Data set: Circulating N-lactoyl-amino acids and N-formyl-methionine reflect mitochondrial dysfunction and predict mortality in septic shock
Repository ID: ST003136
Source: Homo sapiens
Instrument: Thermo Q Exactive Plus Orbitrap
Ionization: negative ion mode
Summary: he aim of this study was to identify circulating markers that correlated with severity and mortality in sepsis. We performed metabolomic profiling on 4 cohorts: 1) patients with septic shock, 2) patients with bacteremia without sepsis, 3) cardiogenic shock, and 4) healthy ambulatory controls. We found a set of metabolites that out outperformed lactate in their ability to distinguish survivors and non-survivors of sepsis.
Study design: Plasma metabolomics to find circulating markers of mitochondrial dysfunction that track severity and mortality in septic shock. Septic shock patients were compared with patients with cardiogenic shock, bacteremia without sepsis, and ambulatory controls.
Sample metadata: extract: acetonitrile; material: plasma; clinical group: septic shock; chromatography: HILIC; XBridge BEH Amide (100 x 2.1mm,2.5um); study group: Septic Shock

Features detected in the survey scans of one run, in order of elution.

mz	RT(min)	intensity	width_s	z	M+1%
85.005	4.50	7.3e5	42	-	-
124.002	4.50	3.6e5	37	-	-
152.996	4.50	3.6e5	5	-	-
116.973	4.50	3.5e5	12	-	-
235.040	4.50	2.1e5	6	-	-
223.020	4.50	1.7e5	12	-	-
227.129	4.50	1.7e5	19	-	-
220.083	4.50	1.5e5	14	-	-
218.020	4.50	1.4e5	6	-	-
282.156	4.50	1.3e5	5	-	-
263.013	4.50	9.6e4	10	-	-
100.986	4.50	9.4e4	19	-	-
182.044	4.50	9.4e4	5	-	-
309.100	4.50	9.1e4	7	-	-
351.177	4.50	8.5e4	6	-	-
428.092	4.50	8.4e4	11	-	-
205.119	4.50	8.0e4	6	-	-
305.023	4.50	6.8e4	10	-	-
198.090	4.50	6.8e4	7	-	-
567.180	4.50	6.6e4	5	-	-
194.067	4.50	6.3e4	5	-	-
245.039	4.50	6.1e4	5	-	-
280.104	4.50	5.6e4	6	-	-
280.979	4.50	5.2e4	10	-	-
156.965	4.50	5.0e4	12	-	-
260.078	4.50	3.7e4	5	-	-
381.152	4.52	8.3e5	6	1	16
311.116	4.52	5.1e5	5	-	-
99.007	4.52	3.3e5	23	-	-
283.078	4.52	3.1e5	8	-	-
211.082	4.52	2.7e5	6	-	-
233.057	4.52	2.2e5	11	-	-
282.005	4.52	2.0e5	6	-	-
312.130	4.52	1.6e5	5	-	-
242.065	4.52	1.4e5	5	-	-
204.088	4.52	1.2e5	4	-	-
118.970	4.52	1.1e5	12	-	-
189.067	4.52	1.1e5	8	-	-
363.124	4.52	7.7e4	6	-	-
275.071	4.52	7.6e4	12	-	-
